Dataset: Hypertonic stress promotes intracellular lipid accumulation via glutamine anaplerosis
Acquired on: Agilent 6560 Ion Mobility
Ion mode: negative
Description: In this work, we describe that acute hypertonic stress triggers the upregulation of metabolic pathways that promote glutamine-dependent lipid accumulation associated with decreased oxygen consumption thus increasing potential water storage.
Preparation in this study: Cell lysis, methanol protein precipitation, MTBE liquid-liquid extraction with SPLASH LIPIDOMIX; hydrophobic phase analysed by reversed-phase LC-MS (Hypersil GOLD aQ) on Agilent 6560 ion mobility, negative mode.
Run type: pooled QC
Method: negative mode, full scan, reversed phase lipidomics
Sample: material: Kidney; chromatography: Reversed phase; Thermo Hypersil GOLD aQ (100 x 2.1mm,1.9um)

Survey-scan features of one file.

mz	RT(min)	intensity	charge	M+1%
629.032	11.32	1.1e4	-	-
609.030	11.32	9.9e3	-	-
493.024	11.32	9.0e3	-	-
274.999	11.32	8.2e3	-	-
885.054	11.32	7.8e3	-	-
194.989	11.34	1.3e4	-	-
529.024	11.34	1.3e4	-	-
301.004	11.34	1.1e4	-	-
561.026	11.34	1.1e4	-	-
611.030	11.34	1.1e4	-	-
605.030	11.34	1.1e4	-	-
397.013	11.34	1.0e4	-	-
361.010	11.34	1.0e4	-	-
593.030	11.34	1.0e4	-	-
343.006	11.34	1.0e4	-	-
347.009	11.34	9.6e3	-	-
349.005	11.34	9.4e3	-	-
245.001	11.34	8.7e3	-	-
813.535	11.35	1.8e4	1	48
685.527	11.35	1.6e4	-	-
433.013	11.35	1.3e4	-	-
483.018	11.35	1.1e4	-	-
627.030	11.35	1.1e4	-	-
581.025	11.35	1.1e4	-	-
403.011	11.35	1.1e4	-	-
693.037	11.35	1.1e4	-	-
677.034	11.35	1.0e4	-	-
283.001	11.35	1.0e4	-	-
241.007	11.35	1.0e4	-	-
553.024	11.35	9.7e3	-	-
276.999	11.35	8.8e3	-	-
1449.066	11.35	8.0e3	1	80
259.001	11.37	1.2e4	-	-
355.011	11.37	1.2e4	-	-
264.995	11.37	1.2e4	-	-
369.003	11.37	1.2e4	-	-
447.017	11.37	1.1e4	-	-
477.019	11.37	1.1e4	-	-
517.020	11.37	1.0e4	-	-
224.998	11.37	9.0e3	-	-
218.988	11.37	8.0e3	-	-
867.538	11.39	2.1e4	1	53
351.006	11.39	1.5e4	-	-
280.999	11.39	1.3e4	-	-
469.020	11.39	1.2e4	-	-
333.008	11.39	1.1e4	-	-
226.997	11.39	1.1e4	-	-
427.017	11.39	1.1e4	-	-
367.008	11.39	1.1e4	-	-
1475.072	11.39	9.7e3	1	80
273.011	11.39	9.5e3	-	-
267.005	11.39	8.6e3	-	-
216.991	11.39	7.9e3	-	-
291.005	11.40	1.5e4	-	-
323.008	11.40	1.4e4	-	-
284.999	11.40	1.2e4	-	-
254.987	11.40	1.1e4	-	-
451.015	11.40	1.1e4	-	-
242.989	11.40	1.0e4	-	-
425.013	11.40	9.8e3	-	-
244.997	11.40	9.6e3	-	-
162.982	11.40	9.4e3	-	-
274.994	11.40	8.5e3	-	-
279.003	11.40	8.2e3	-	-
228.991	11.40	7.7e3	-	-
255.004	11.40	7.6e3	-	-
319.002	11.42	1.4e4	-	-
405.014	11.42	1.3e4	-	-
357.004	11.42	1.2e4	-	-
247.000	11.42	1.2e4	-	-
345.007	11.42	1.1e4	-	-
379.008	11.42	1.1e4	-	-
325.003	11.42	1.0e4	-	-
507.021	11.42	9.1e3	-	-
327.001	11.42	8.9e3	-	-
305.020	11.42	8.0e3	-	-
270.999	11.42	8.0e3	-	-
423.011	11.44	1.2e4	-	-
804.518	11.44	1.1e4	-	-
192.990	11.44	1.1e4	-	-
633.033	11.44	1.0e4	-	-
647.033	11.44	9.5e3	-	-
816.502	11.45	1.7e4	1	54
757.501	11.45	1.4e4	-	-
497.020	11.45	1.2e4	-	-
531.021	11.45	1.1e4	-	-
806.502	11.45	1.1e4	-	-
597.028	11.45	1.0e4	-	-
266.999	11.45	9.6e3	-	-
589.029	11.45	9.4e3	-	-
599.028	11.45	9.2e3	-	-
521.021	11.45	9.1e3	-	-
547.508	11.45	8.3e3	-	-
252.991	11.45	8.2e3	-	-
540.463	11.47	2.4e4	1	36
688.488	11.47	2.4e4	1	39
395.010	11.47	1.2e4	-	-
613.028	11.47	1.1e4	-	-
495.019	11.47	1.0e4	-	-
511.022	11.47	1.0e4	-	-
304.999	11.47	1.0e4	-	-
653.035	11.47	9.5e3	-	-
461.020	11.47	9.4e3	-	-
180.991	11.47	7.8e3	-	-
222.999	11.47	7.7e3	-	-
1478.044	11.49	1.4e4	1	82
286.998	11.49	1.4e4	-	-
269.001	11.49	1.3e4	-	-
336.999	11.49	1.0e4	-	-
635.033	11.49	9.7e3	-	-
925.505	11.50	1.1e4	-	-
659.034	11.50	1.1e4	-	-
365.011	11.50	9.6e3	-	-
257.003	11.50	9.4e3	-	-
397.008	11.50	8.7e3	-	-
1587.048	11.52	1.3e4	1	98
595.027	11.52	1.1e4	-	-
325.001	11.52	1.0e4	-	-
555.025	11.52	9.4e3	-	-
337.027	11.52	8.0e3	-	-
895.055	11.52	7.6e3	-	-
1504.057	11.54	1.4e4	1	98
537.022	11.54	1.1e4	-	-
347.006	11.54	9.4e3	-	-
729.041	11.54	9.1e3	-	-
791.520	11.54	8.5e3	-	-
829.051	11.54	8.4e3	-	-
859.051	11.54	8.4e3	-	-
272.997	11.54	8.4e3	-	-
903.056	11.54	8.1e3	-	-
660.460	11.55	2.0e4	1	38
623.561	11.55	1.8e4	1	46
399.010	11.55	1.3e4	-	-
691.037	11.55	9.5e3	-	-
827.049	11.55	8.9e3	-	-
664.418	11.57	1.7e4	1	43
1613.062	11.57	1.7e4	1	103
694.430	11.57	1.4e4	-	-
693.470	11.57	1.0e4	-	-
785.046	11.57	9.8e3	-	-
439.014	11.57	9.6e3	-	-
535.022	11.57	9.2e3	-	-
799.047	11.57	8.7e3	-	-
843.051	11.57	8.6e3	-	-
851.052	11.57	8.4e3	-	-
951.520	11.58	2.0e4	1	57
331.002	11.58	1.2e4	-	-
303.002	11.58	1.1e4	-	-
549.022	11.58	1.1e4	-	-
911.552	11.58	1.0e4	-	-
607.030	11.58	1.0e4	-	-
305.005	11.58	1.0e4	-	-
637.032	11.58	9.8e3	-	-
719.040	11.58	9.8e3	-	-
489.018	11.58	9.8e3	-	-
671.036	11.58	9.5e3	-	-
283.004	11.58	9.2e3	-	-
521.025	11.58	8.6e3	-	-
437.016	11.60	1.2e4	-	-
377.010	11.60	1.1e4	-	-
411.012	11.60	1.1e4	-	-
230.987	11.60	1.1e4	-	-
491.019	11.60	1.0e4	-	-
759.042	11.60	1.0e4	-	-
615.030	11.60	9.9e3	-	-
621.031	11.60	9.8e3	-	-
523.022	11.60	9.7e3	-	-
763.044	11.60	9.2e3	-	-
801.048	11.60	9.2e3	-	-
815.048	11.60	9.2e3	-	-
679.579	11.60	9.0e3	-	-
817.048	11.60	8.7e3	-	-
1144.925	11.60	8.1e3	-	-
339.327	11.62	2.2e4	-	-
381.007	11.62	1.2e4	-	-
359.004	11.62	1.1e4	-	-
467.015	11.62	1.1e4	-	-
481.017	11.62	1.0e4	-	-
385.010	11.62	1.0e4	-	-
297.001	11.62	1.0e4	-	-
563.025	11.62	1.0e4	-	-
276.998	11.62	1.0e4	-	-
707.039	11.62	1.0e4	-	-
429.016	11.62	1.0e4	-	-
679.035	11.62	9.4e3	-	-
787.045	11.62	9.2e3	-	-
273.007	11.62	8.7e3	-	-
260.995	11.62	8.0e3	-	-
401.009	11.63	1.4e4	-	-
455.015	11.63	1.3e4	-	-
579.027	11.63	1.2e4	-	-
513.021	11.63	1.1e4	-	-
597.029	11.63	1.1e4	-	-
321.007	11.63	1.1e4	-	-
361.008	11.63	1.1e4	-	-
407.009	11.63	1.0e4	-	-
503.020	11.63	1.0e4	-	-
539.025	11.63	1.0e4	-	-
461.016	11.63	9.8e3	-	-
731.041	11.63	9.8e3	-	-
507.021	11.63	9.6e3	-	-
335.005	11.63	9.4e3	-	-
753.043	11.63	9.3e3	-	-
699.038	11.63	9.0e3	-	-
877.054	11.63	8.2e3	-	-
911.057	11.63	7.8e3	-	-
242.988	11.65	1.2e4	-	-
519.023	11.65	1.1e4	-	-
505.018	11.65	1.1e4	-	-
473.015	11.65	1.1e4	-	-
625.032	11.65	1.0e4	-	-
485.017	11.65	1.0e4	-	-
274.999	11.65	1.0e4	-	-
589.030	11.65	1.0e4	-	-
329.004	11.65	1.0e4	-	-
471.016	11.65	1.0e4	-	-
289.007	11.65	1.0e4	-	-
673.036	11.65	1.0e4	-	-
264.991	11.65	1.0e4	-	-
493.019	11.65	9.9e3	-	-
393.009	11.65	9.9e3	-	-
651.033	11.65	9.8e3	-	-
733.041	11.65	9.7e3	-	-
631.029	11.65	9.5e3	-	-
315.005	11.65	9.1e3	-	-
777.044	11.65	8.9e3	-	-
857.052	11.65	8.4e3	-	-
881.054	11.65	8.4e3	-	-
883.053	11.65	8.3e3	-	-
889.054	11.65	8.3e3	-	-
869.053	11.65	8.0e3	-	-
726.529	11.67	1.4e4	1	53
349.006	11.67	1.1e4	-	-
527.023	11.67	1.1e4	-	-
565.026	11.67	1.0e4	-	-
703.040	11.67	9.6e3	-	-
855.051	11.67	8.9e3	-	-
251.005	11.67	8.2e3	-	-
714.505	11.68	1.9e4	1	47
459.017	11.68	1.1e4	-	-
575.027	11.68	1.0e4	-	-
299.001	11.68	9.9e3	-	-
773.044	11.68	9.8e3	-	-
409.011	11.68	9.7e3	-	-
723.039	11.68	9.7e3	-	-
783.046	11.68	9.6e3	-	-
739.042	11.68	9.3e3	-	-
685.038	11.68	9.0e3	-	-
311.005	11.68	8.5e3	-	-
949.060	11.68	8.0e3	-	-
863.054	11.68	7.9e3	-	-
621.577	11.70	1.5e4	-	-
551.530	11.70	1.4e4	-	-
867.539	11.70	1.0e4	-	-
337.006	11.70	9.8e3	-	-
781.045	11.70	8.7e3	-	-
267.003	11.70	8.3e3	-	-
921.057	11.70	8.3e3	-	-
900.575	11.70	8.2e3	-	-
1475.032	11.72	2.4e4	1	92
619.566	11.72	2.0e4	1	49
641.033	11.72	1.1e4	-	-
453.015	11.72	1.0e4	-	-
823.048	11.72	9.0e3	-	-
1449.019	11.72	8.4e3	1	91
849.052	11.72	8.4e3	-	-
1492.013	11.73	2.0e4	1	94
307.003	11.73	1.3e4	-	-
427.015	11.73	1.1e4	-	-
525.022	11.73	1.0e4	-	-
687.036	11.73	9.8e3	-	-
573.027	11.73	9.6e3	-	-
765.044	11.73	9.5e3	-	-
833.050	11.73	8.9e3	-	-
761.044	11.73	8.7e3	-	-
515.020	11.75	1.2e4	-	-
369.005	11.75	1.1e4	-	-
1501.050	11.75	9.6e3	1	96
853.677	11.75	9.2e3	-	-
717.041	11.75	9.0e3	-	-
423.383	11.75	7.7e3	-	-
893.553	11.77	1.7e4	1	63
792.531	11.77	1.2e4	-	-
501.021	11.77	1.1e4	-	-
475.018	11.77	1.0e4	-	-
655.035	11.77	1.0e4	-	-
623.032	11.77	9.7e3	-	-
735.042	11.77	9.5e3	-	-
769.045	11.77	9.4e3	-	-
681.036	11.77	8.9e3	-	-
245.001	11.77	8.8e3	-	-
797.047	11.77	8.8e3	-	-
795.047	11.77	8.8e3	-	-
835.050	11.77	8.7e3	-	-
867.052	11.77	8.3e3	-	-
563.469	11.78	1.7e4	-	-
463.016	11.78	1.1e4	-	-
517.020	11.78	1.0e4	-	-
295.002	11.78	1.0e4	-	-
725.040	11.78	1.0e4	-	-
697.039	11.78	1.0e4	-	-
567.025	11.78	1.0e4	-	-
571.027	11.78	1.0e4	-	-
683.037	11.78	9.8e3	-	-
457.016	11.78	9.1e3	-	-
779.046	11.78	9.0e3	-	-
861.052	11.78	7.9e3	-	-
547.509	11.78	7.9e3	-	-
813.544	11.80	1.7e4	-	-
373.009	11.80	1.4e4	-	-
415.014	11.80	1.1e4	-	-
545.023	11.80	1.1e4	-	-
601.029	11.80	1.1e4	-	-
449.015	11.80	1.1e4	-	-
337.005	11.80	1.1e4	-	-
591.029	11.80	1.1e4	-	-
741.041	11.80	1.0e4	-	-
643.033	11.80	1.0e4	-	-
533.023	11.80	1.0e4	-	-
419.013	11.80	9.7e3	-	-
710.476	11.80	9.4e3	-	-
689.038	11.80	9.2e3	-	-
254.994	11.80	9.1e3	-	-
266.988	11.80	9.1e3	-	-
803.047	11.80	8.9e3	-	-
292.999	11.80	8.4e3	-	-
813.049	11.80	8.4e3	-	-
841.050	11.80	7.9e3	-	-
935.058	11.80	7.9e3	-	-
913.057	11.80	7.7e3	-	-
770.511	11.82	2.0e4	-	-
341.004	11.82	1.4e4	-	-
868.538	11.82	1.4e4	-	-
309.001	11.82	1.2e4	-	-
487.019	11.82	1.2e4	-	-
242.991	11.82	1.2e4	-	-
236.997	11.82	1.1e4	-	-
557.026	11.82	1.1e4	-	-
375.006	11.82	1.0e4	-	-
387.013	11.82	9.9e3	-	-
705.038	11.82	9.7e3	-	-
617.031	11.82	8.9e3	-	-
819.048	11.82	8.6e3	-	-
327.004	11.82	8.1e3	-	-
865.052	11.82	7.9e3	-	-
931.058	11.82	7.6e3	-	-
817.524	11.83	1.2e4	-	-
547.024	11.83	1.2e4	-	-
365.010	11.83	1.1e4	-	-
577.027	11.83	1.1e4	-	-
551.026	11.83	1.0e4	-	-
509.022	11.83	1.0e4	-	-
709.038	11.83	9.8e3	-	-
663.033	11.83	9.6e3	-	-
727.039	11.83	9.4e3	-	-
747.043	11.83	9.4e3	-	-
745.041	11.83	9.1e3	-	-
271.004	11.83	9.0e3	-	-
825.049	11.83	9.0e3	-	-
667.036	11.83	8.8e3	-	-
885.053	11.83	8.6e3	-	-
1194.922	11.83	8.2e3	-	-
186.999	11.83	8.1e3	-	-
313.078	11.85	2.2e4	-	-
165.040	11.85	2.0e4	-	-
239.059	11.85	1.7e4	-	-
391.007	11.85	1.2e4	-	-
363.008	11.85	1.2e4	-	-
397.011	11.85	1.2e4	-	-
317.003	11.85	1.1e4	-	-
619.030	11.85	1.1e4	-	-
385.009	11.85	1.1e4	-	-
415.011	11.85	1.0e4	-	-
276.993	11.85	1.0e4	-	-
789.046	11.85	9.6e3	-	-
231.003	11.85	9.3e3	-	-
973.061	11.85	7.9e3	-	-
260.996	11.85	7.8e3	-	-
957.061	11.85	7.7e3	-	-
923.058	11.85	7.6e3	-	-
339.007	11.87	1.4e4	-	-
383.011	11.87	1.4e4	-	-
421.013	11.87	1.2e4	-	-
431.012	11.87	1.2e4	-	-
413.011	11.87	1.2e4	-	-
569.026	11.87	1.1e4	-	-
313.005	11.87	1.1e4	-	-
499.018	11.87	1.0e4	-	-
353.007	11.87	1.0e4	-	-
587.028	11.87	9.9e3	-	-
263.003	11.87	9.8e3	-	-
701.037	11.87	9.8e3	-	-
603.030	11.87	9.7e3	-	-
585.027	11.87	9.4e3	-	-
821.049	11.87	9.3e3	-	-
271.190	11.87	9.2e3	-	-
771.046	11.87	9.0e3	-	-
847.052	11.87	8.8e3	-	-
608.568	11.87	8.7e3	-	-
809.046	11.87	8.5e3	-	-
